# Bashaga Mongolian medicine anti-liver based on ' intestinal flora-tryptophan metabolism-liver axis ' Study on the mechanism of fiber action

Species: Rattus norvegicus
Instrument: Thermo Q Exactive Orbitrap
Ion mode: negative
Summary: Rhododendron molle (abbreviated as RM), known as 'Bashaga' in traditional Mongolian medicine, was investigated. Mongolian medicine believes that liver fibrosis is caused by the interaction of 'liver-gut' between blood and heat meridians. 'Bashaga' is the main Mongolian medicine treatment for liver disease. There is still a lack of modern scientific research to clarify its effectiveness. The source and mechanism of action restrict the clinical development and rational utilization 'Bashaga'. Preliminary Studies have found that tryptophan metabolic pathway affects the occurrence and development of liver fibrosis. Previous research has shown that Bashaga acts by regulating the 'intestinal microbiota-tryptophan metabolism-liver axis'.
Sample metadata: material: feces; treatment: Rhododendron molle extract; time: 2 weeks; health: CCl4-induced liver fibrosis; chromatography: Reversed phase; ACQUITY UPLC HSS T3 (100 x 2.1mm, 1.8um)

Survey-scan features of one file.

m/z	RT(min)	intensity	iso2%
188.932	2.31	3.4e4	-
256.893	2.31	3.3e4	-
256.846	2.31	3.1e4	-
207.832	2.31	2.8e4	-
125.898	2.31	2.7e4	-
176.034	2.31	2.7e4	-
123.877	2.31	2.6e4	-
205.839	2.35	3.9e5	-
207.836	2.35	3.5e5	-
226.824	2.35	2.9e5	-
125.872	2.35	2.4e5	-
232.858	2.35	2.2e5	-
231.882	2.35	1.6e5	-
204.863	2.35	1.3e5	-
262.002	2.35	1.3e5	-
161.849	2.35	9.9e4	-
206.860	2.35	9.4e4	-
217.865	2.35	8.8e4	-
253.843	2.35	7.4e4	-
187.873	2.35	5.8e4	-
104.927	2.35	5.5e4	-
260.994	2.35	5.0e4	-
189.865	2.35	4.9e4	-
233.879	2.35	4.7e4	-
228.866	2.35	4.2e4	-
144.872	2.35	4.0e4	-
244.884	2.35	3.1e4	-
215.996	2.35	3.1e4	-
299.730	2.35	2.9e4	-
181.838	2.35	2.7e4	-
199.886	2.35	2.5e4	-
105.935	2.35	2.5e4	-
207.050	2.35	2.4e4	-
182.045	2.39	3.1e4	-
202.029	2.42	3.0e5	-
145.013	2.42	2.9e5	-
218.103	2.42	1.5e5	-
499.105	2.42	8.0e4	-
200.997	2.42	7.7e4	-
230.971	2.42	6.9e4	-
101.023	2.42	6.8e4	-
335.146	2.42	5.8e4	-
178.017	2.42	5.4e4	-
321.130	2.42	3.3e4	-
254.034	2.42	3.3e4	-
223.082	2.42	3.0e4	-
344.865	2.42	2.6e4	-
236.023	2.46	2.5e5	-
184.072	2.46	1.4e5	-
245.078	2.46	1.2e5	-
140.082	2.46	1.1e5	-
288.120	2.46	9.9e4	-
327.096	2.46	9.9e4	-
497.199	2.46	9.7e4	-
262.130	2.46	8.3e4	-
204.087	2.46	6.8e4	-
305.081	2.46	6.7e4	-
225.091	2.46	6.3e4	-
254.070	2.46	5.9e4	-
683.262	2.46	5.8e4	-
473.151	2.46	5.6e4	-
163.060	2.46	5.2e4	-
172.097	2.46	4.8e4	-
243.000	2.46	4.0e4	-
250.039	2.46	3.7e4	-
319.115	2.46	3.7e4	-
234.007	2.46	3.6e4	-
195.033	2.46	3.3e4	-
218.067	2.46	3.1e4	-
244.094	2.46	3.0e4	-
318.131	2.46	2.9e4	-
341.109	2.46	2.4e4	-
205.028	2.49	1.3e5	-
218.982	2.49	1.2e5	-
188.948	2.49	8.5e4	-
213.888	2.49	5.1e4	-
309.040	2.49	4.9e4	-
635.204	2.49	4.9e4	-
261.145	2.49	4.8e4	-
215.886	2.49	4.1e4	-
251.077	2.49	4.1e4	-
233.947	2.49	3.8e4	-
202.977	2.49	3.3e4	-
274.120	2.49	3.0e4	-
189.076	2.49	2.7e4	-
280.104	2.53	9.4e4	-
320.044	2.53	9.0e4	-
190.071	2.53	6.6e4	-
152.894	2.53	4.2e4	-
236.067	2.53	3.5e4	-
247.130	2.53	2.8e4	-
161.913	2.57	2.4e5	-
275.125	2.57	1.5e5	-
174.040	2.57	1.3e5	-
148.043	2.57	8.2e4	-
143.045	2.57	6.1e4	-
256.004	2.57	4.5e4	-
278.002	2.57	4.0e4	-
173.870	2.57	3.4e4	-
231.894	2.57	3.1e4	-
290.125	2.57	2.8e4	-
122.024	2.60	3.7e5	-
137.035	2.60	1.5e5	-
272.089	2.60	1.4e5	-
175.072	2.60	8.6e4	-
282.866	2.60	7.8e4	-
251.982	2.60	7.7e4	-
293.974	2.60	7.2e4	-
132.065	2.60	6.8e4	-
284.863	2.60	6.5e4	-
797.256	2.60	4.7e4	-
258.902	2.60	4.1e4	-
240.924	2.60	4.0e4	-
303.936	2.60	4.0e4	-
233.879	2.60	2.6e4	-
207.931	2.64	5.3e5	-
261.851	2.64	2.0e5	-
252.916	2.64	1.5e5	-
234.855	2.64	1.2e5	-
146.922	2.64	1.1e5	-
352.854	2.64	1.1e5	-
204.956	2.64	9.0e4	-
269.906	2.64	6.2e4	-
217.860	2.64	4.1e4	-
525.194	2.64	3.6e4	-
843.260	2.64	3.5e4	-
205.935	2.64	3.4e4	-
101.932	2.64	3.1e4	-
194.924	2.64	2.6e4	-
144.922	2.68	2.6e5	-
162.892	2.68	5.6e4	-
233.930	2.68	4.9e4	-
145.923	2.68	3.4e4	-
747.268	2.71	1.6e5	-
250.951	2.74	5.9e5	-
883.296	2.74	4.1e5	-
307.097	2.74	3.6e5	-
164.057	2.74	3.6e5	-
232.082	2.74	3.3e5	-
257.971	2.74	3.1e5	-
236.023	2.74	3.0e5	-
291.018	2.74	3.0e5	-
202.119	2.74	2.7e5	-
320.045	2.74	2.7e5	-
619.172	2.74	2.5e5	-
359.066	2.74	2.4e5	-
240.968	2.74	2.4e5	-
301.104	2.74	2.2e5	-
313.141	2.74	2.2e5	-
268.997	2.74	2.1e5	-
216.098	2.74	2.1e5	-
259.987	2.74	1.9e5	-
542.184	2.74	1.8e5	-
171.910	2.74	1.6e5	-
179.001	2.74	1.6e5	-
326.091	2.74	1.6e5	-
132.922	2.74	1.5e5	-
417.743	2.74	1.4e5	-
173.092	2.74	1.4e5	-
198.088	2.74	1.3e5	-
152.022	2.74	1.3e5	-
225.044	2.74	1.3e5	-
308.092	2.74	1.2e5	-
399.115	2.74	1.2e5	-
108.019	2.74	1.2e5	-
258.109	2.74	1.2e5	-
209.012	2.74	1.1e5	-
433.055	2.74	1.1e5	-
237.007	2.74	1.0e5	-
305.081	2.74	9.7e4	-
270.110	2.74	9.6e4	-
360.141	2.74	9.0e4	-
294.029	2.74	9.0e4	-
147.029	2.74	8.9e4	-
961.803	2.74	8.7e4	-
337.071	2.74	8.6e4	-
280.050	2.74	8.5e4	-
116.034	2.74	8.3e4	-
216.051	2.74	8.1e4	-
189.040	2.74	7.8e4	-
266.034	2.74	7.8e4	-
307.060	2.74	7.5e4	-
226.119	2.74	7.0e4	-
271.130	2.74	6.9e4	-
220.083	2.74	6.6e4	-
701.261	2.74	6.5e4	-
201.051	2.74	6.5e4	-
764.257	2.74	6.3e4	-
240.088	2.74	6.0e4	-
259.093	2.74	5.8e4	-
296.081	2.74	5.3e4	-
243.135	2.74	5.2e4	-
312.055	2.74	5.2e4	-
361.126	2.74	5.1e4	-
261.007	2.74	4.9e4	-
201.124	2.74	4.3e4	-
226.083	2.74	4.1e4	-
281.114	2.74	3.8e4	-
202.071	2.78	4.2e5	-
198.040	2.78	4.0e5	-
